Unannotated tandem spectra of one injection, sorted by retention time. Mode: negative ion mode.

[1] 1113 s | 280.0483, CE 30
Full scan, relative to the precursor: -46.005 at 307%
mz        height
96.958    186
103.000   95
130.017   547
131.012   999
147.032   95
148.026   390
149.024   583
157.010   76
192.990   91
197.003   80
217.033   182
218.031   650
219.027   530
233.043   125
235.047   100
238.992   87
240.988   197
258.999   97
261.040   153
262.039   174
266.723   70

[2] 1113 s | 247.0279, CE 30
mz        height
82.977    26
87.005    106
89.003    47
94.993    36
100.024   30
100.903   30
101.021   107
102.004   134
103.000   121
115.019   60
116.019   56
117.016   52
130.015   50
130.991   87
155.015   49
172.030   36
173.027   530
174.023   904
176.995   81
178.990   68
184.000   149
184.878   59
185.874   42
198.998   33
200.022   36
201.022   691
202.018   999
206.987   69
215.033   40
217.033   81
218.032   208
219.027   217
220.031   152
226.993   152
230.052   46

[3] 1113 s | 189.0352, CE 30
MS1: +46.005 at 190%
mz        height
57.997    622
58.993    999
72.961    93
85.120    71
96.015    73
100.953   462
101.951   518
104.020   77
120.989   132
125.002   123
130.015   104
140.995   79
143.864   165
144.942   244
145.941   310
169.007   111
186.076   84

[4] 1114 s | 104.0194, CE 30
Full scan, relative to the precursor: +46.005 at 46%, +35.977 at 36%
mz        height
56.779    374
71.337    999
74.695    418
85.596    387
98.950    483

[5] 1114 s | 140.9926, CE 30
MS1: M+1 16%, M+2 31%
mz        height
52.630    706
67.350    733
67.733    672
72.325    725
77.299    635
82.295    829
86.434    699
89.748    746
112.983   999

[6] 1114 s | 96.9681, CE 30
mz        height
70.647    42
78.957    999
79.956    33

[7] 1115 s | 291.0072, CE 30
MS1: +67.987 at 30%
mz        height
129.020   40
130.017   257
131.012   691
144.031   297
145.028   999
158.048   41
159.044   103
166.992   64
186.999   407
204.988   55
207.004   181
208.982   25
210.982   40
217.036   56
218.031   64
227.011   47
230.988   39
232.047   33
240.992   22
244.029   39
245.026   98
246.062   146
247.058   186
250.994   28
255.889   27
258.041   37
259.043   39
270.984   54
272.057   22
273.056   20

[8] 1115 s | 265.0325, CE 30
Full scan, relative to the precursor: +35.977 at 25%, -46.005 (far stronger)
mz        height
53.993    60
68.994    152
87.005    55
96.959    107
102.004   133
103.000   595
112.984   254
130.017   215
131.012   704
132.021   71
133.016   472
174.024   247
175.019   527
178.993   62
180.990   76
201.013   84
204.991   148
217.024   161
218.032   550
219.027   999
220.033   127
221.030   163
224.997   81
232.047   80
233.043   138
234.025   117
235.023   124
243.049   74
244.982   315
246.027   343
247.026   423

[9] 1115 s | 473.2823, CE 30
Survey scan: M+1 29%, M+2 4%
mz        height
267.116   6
328.987   8
473.286   999

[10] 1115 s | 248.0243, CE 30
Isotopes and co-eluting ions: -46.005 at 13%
mz        height
87.005    33
89.004    52
101.021   23
102.004   57
103.000   140
112.985   30
116.019   25
117.016   43
130.017   36
131.012   31
156.012   53
157.010   25
173.027   138
174.024   744
175.019   498
176.995   43
184.001   234
185.874   55
188.997   24
201.021   157
202.019   999
203.015   590
216.038   25
217.036   53
218.031   143
219.029   128
220.028   127
221.026   96
226.992   35
228.990   70
230.055   20
231.051   50

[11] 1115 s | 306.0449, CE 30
mz        height
88.952    21
129.020   34
130.017   167
131.012   221
145.028   105
152.996   27
154.993   33
159.043   28
173.026   141
174.024   937
175.019   999
181.006   33
217.033   71
218.031   52
220.983   42
234.188   26
243.031   52
244.029   110
245.023   57
261.044   61
262.038   205
263.034   104
264.992   39
266.987   136
287.039   283
288.033   626
289.032   231
306.043   28

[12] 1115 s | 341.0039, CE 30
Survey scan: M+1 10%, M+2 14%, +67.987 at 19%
mz        height
67.045    59
208.987   79
216.990   612
236.996   999
254.986   199
257.003   166
277.010   103
300.993   102

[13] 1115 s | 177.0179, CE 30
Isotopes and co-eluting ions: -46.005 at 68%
mz        height
62.987    52
75.024    77
87.005    57
92.995    975
102.004   105
113.001   999
114.004   39
115.019   47
130.017   195
131.013   481
132.012   740
141.867   148
144.031   81
145.028   144
146.011   50
147.008   142
147.963   110
148.965   78
156.991   60
160.840   44
177.017   484

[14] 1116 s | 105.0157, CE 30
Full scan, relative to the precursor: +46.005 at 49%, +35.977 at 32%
mz        height
68.366    427
71.219    999
90.984    436

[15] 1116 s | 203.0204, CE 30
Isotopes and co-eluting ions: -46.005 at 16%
mz        height
129.020   82
130.017   207
157.015   373
158.011   999
160.027   21

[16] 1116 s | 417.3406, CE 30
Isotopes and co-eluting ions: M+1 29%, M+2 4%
mz        height
72.958    331
149.025   765
180.962   331
228.990   647
248.996   999
272.996   845
290.987   423
293.003   434
355.366   390
367.981   345
376.981   548
399.052   442

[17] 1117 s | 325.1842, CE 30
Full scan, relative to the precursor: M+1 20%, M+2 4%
mz        height
183.011   7
304.979   10
325.183   999

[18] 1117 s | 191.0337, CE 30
mz        height
58.993    263
85.028    20
87.923    52
102.947   999
103.919   51
104.994   34
111.007   41
127.017   36
129.020   56
130.016   156
131.012   52
142.990   49
145.028   29
146.028   29
146.937   345
151.000   23
160.842   89
170.986   111
174.024   22

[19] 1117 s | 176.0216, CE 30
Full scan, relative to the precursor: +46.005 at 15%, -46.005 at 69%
mz        height
92.995    132
113.001   134
118.965   141
130.016   67
131.013   62
144.031   26
146.011   26
146.959   999
147.963   72
154.991   24
160.976   125
176.021   94

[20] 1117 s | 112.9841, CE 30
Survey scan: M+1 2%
mz        height
62.977    20
68.994    999
112.985   57

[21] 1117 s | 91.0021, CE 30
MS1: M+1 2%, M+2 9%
mz        height
53.349    301
60.308    388
62.258    314
66.095    410
70.954    999
79.517    412

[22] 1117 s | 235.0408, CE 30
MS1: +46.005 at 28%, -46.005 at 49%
mz        height
58.993    46
62.987    32
86.009    45
87.005    44
88.007    53
89.003    442
92.995    52
102.003   213
103.000   999
104.020   73
105.016   81
125.020   38
127.017   41
130.015   37
131.012   139
133.057   29
144.031   70
145.028   206
150.999   144
158.011   74
159.009   169
166.992   49
170.988   108
173.027   87
174.024   187
188.039   277
189.036   701
190.036   63
191.014   45
194.989   92
199.891   43
214.994   230
216.038   55
217.033   599
218.031   778
235.042   215

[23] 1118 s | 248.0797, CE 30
mz        height
87.005    22
89.003    33
101.021   19
102.004   46
103.000   77
112.985   14
117.016   21
130.017   25
131.012   26
145.027   14
156.012   26
157.010   19
164.996   17
173.027   97
174.024   534
175.019   364
176.993   25
184.001   129
185.874   41
191.009   21
201.022   107
202.020   659
203.015   468
209.005   14
217.036   62
218.031   103
219.026   89
220.029   97
221.026   71
226.995   15
228.991   44
230.052   13
231.051   32
248.082   999

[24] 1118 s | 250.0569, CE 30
mz        height
87.005    46
89.003    56
103.000   148
104.020   52
105.016   67
118.035   38
119.031   47
131.012   67
135.006   33
147.005   52
157.010   104
163.176   34
164.994   44
167.012   55
174.024   104
175.019   938
182.985   77
185.000   102
187.871   100
188.039   64
189.034   48
190.991   38
203.015   999
204.020   56
210.999   79
217.033   83
218.031   362
219.026   310
221.027   150
228.990   91
231.051   125
232.047   490
233.042   266

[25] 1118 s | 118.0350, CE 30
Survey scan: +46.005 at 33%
mz        height
51.253    957
57.359    870
99.252    999

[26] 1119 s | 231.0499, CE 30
mz        height
67.007    7
71.992    10
86.009    56
87.005    61
100.025   29
101.021   31
102.004   15
115.919   22
118.004   7
130.015   16
144.031   8
144.922   7
147.005   7
167.012   7
173.180   6
182.988   9
185.874   16
187.871   27
190.991   18
199.025   12
200.019   12
210.999   30
212.872   8
213.040   16
214.035   17
231.051   999

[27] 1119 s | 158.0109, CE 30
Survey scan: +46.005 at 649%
mz        height
68.994    26
75.004    20
86.992    30
92.995    32
102.987   69
112.005   21
113.002   25
114.987   97
129.020   91
130.017   999
131.012   936
148.026   22
149.022   28
158.011   233

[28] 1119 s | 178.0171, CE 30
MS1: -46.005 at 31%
mz        height
75.025    78
87.005    47
89.003    100
92.994    425
102.004   123
103.000   142
113.001   301
131.014   209
132.012   999
133.007   756
134.028   26
134.873   65
135.024   38
141.867   105
145.028   26
147.008   33
150.953   144
158.047   61
158.986   33
178.018   96

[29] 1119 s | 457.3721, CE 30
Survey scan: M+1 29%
mz        height
103.850   21
135.047   28
295.246   35
313.257   196
331.269   174
367.306   102
385.315   550
386.315   65
457.371   999

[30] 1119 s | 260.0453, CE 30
mz        height
128.023   55
129.020   590
130.017   999
131.012   294
154.991   31
174.997   32
216.038   99
217.033   260
218.031   106
242.035   75
243.031   140
260.046   90

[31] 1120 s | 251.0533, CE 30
mz        height
79.956    143
90.082    69
105.016   272
119.031   111
124.050   76
147.007   212
167.012   148
175.019   248
182.988   150
186.999   102
189.036   137
190.991   170
197.985   116
204.020   66
205.019   160
208.008   94
210.999   272
218.031   455
219.027   738
220.026   88
231.005   206
232.047   472
233.043   999
233.991   140
237.021   275
238.922   641

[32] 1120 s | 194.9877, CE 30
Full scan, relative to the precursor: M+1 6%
mz        height
78.957    29
92.927    100
96.958    30
103.000   22
130.017   45
130.991   999
131.995   22
133.008   41
136.981   39
154.991   66
158.847   22
160.840   635
162.838   27
164.835   27
174.024   29
175.019   66
176.018   51
176.901   48
177.014   78
180.988   34

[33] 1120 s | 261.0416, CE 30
mz        height
129.020   249
130.017   999
131.012   589
216.036   28
217.036   172
218.031   251
219.027   38
243.031   89
244.029   84
261.043   94

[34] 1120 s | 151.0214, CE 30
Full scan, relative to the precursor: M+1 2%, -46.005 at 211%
mz        height
58.993    29
92.927    35
94.925    26
104.019   181
105.016   999
122.951   30
130.017   237
131.012   657

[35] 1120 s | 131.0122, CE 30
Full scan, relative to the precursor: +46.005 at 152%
mz        height
62.686    321
66.807    325
72.959    376
91.151    314
91.502    365
131.012   999

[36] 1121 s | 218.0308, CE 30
mz        height
86.009    25
87.005    61
130.017   11
143.035   11
144.031   85
145.028   75
171.030   27
172.027   270
173.022   271
174.042   8
198.998   6
200.020   22
201.016   15
218.031   999

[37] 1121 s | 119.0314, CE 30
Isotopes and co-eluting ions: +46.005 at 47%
mz        height
70.856    999
71.823    393
97.723    418
114.556   376

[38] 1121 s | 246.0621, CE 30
mz        height
84.085    14
86.008    26
87.005    59
100.025   35
101.021   66
102.004   34
103.000   20
115.019   45
130.991   23
142.924   25
145.027   16
155.015   22
172.030   65
173.027   269
176.997   20
180.988   178
181.992   20
184.878   15
200.025   87
201.021   330
201.954   18
204.988   91
214.035   16
216.038   17
217.033   110
218.031   172
219.027   100
224.994   28
226.995   40
246.063   999

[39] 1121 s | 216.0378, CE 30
mz        height
85.012    25
86.008    112
87.005    39
96.958    30
113.003   14
130.017   21
131.012   14
133.009   25
143.035   121
152.996   32
170.033   51
171.030   440
173.046   11
176.997   12
194.986   14
197.003   22
198.027   23
199.022   64
216.038   999

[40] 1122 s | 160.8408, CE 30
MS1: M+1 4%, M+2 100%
mz        height
57.033    8
64.046    9
66.054    8
67.969    9
87.005    36
99.043    29
101.023   10
104.020   34
105.016   77
116.928   56
118.965   22
120.989   32
130.017   15
131.012   18
131.983   30
132.980   153
140.996   13
142.925   24
146.959   38
158.936   21
160.840   999

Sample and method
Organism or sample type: Homo sapiens
MS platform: Agilent 6545 QTOF
Sample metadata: extract: 80% methanol; material: breast cancer cells; strain: MDA-MB-231; genotype: KDM2B knockdown (shKDM2B); chromatography: Reversed phase; Agilent InfityLab Poroshell 120 SB-C18 (100 x 2.1mm, 2.7um)
Data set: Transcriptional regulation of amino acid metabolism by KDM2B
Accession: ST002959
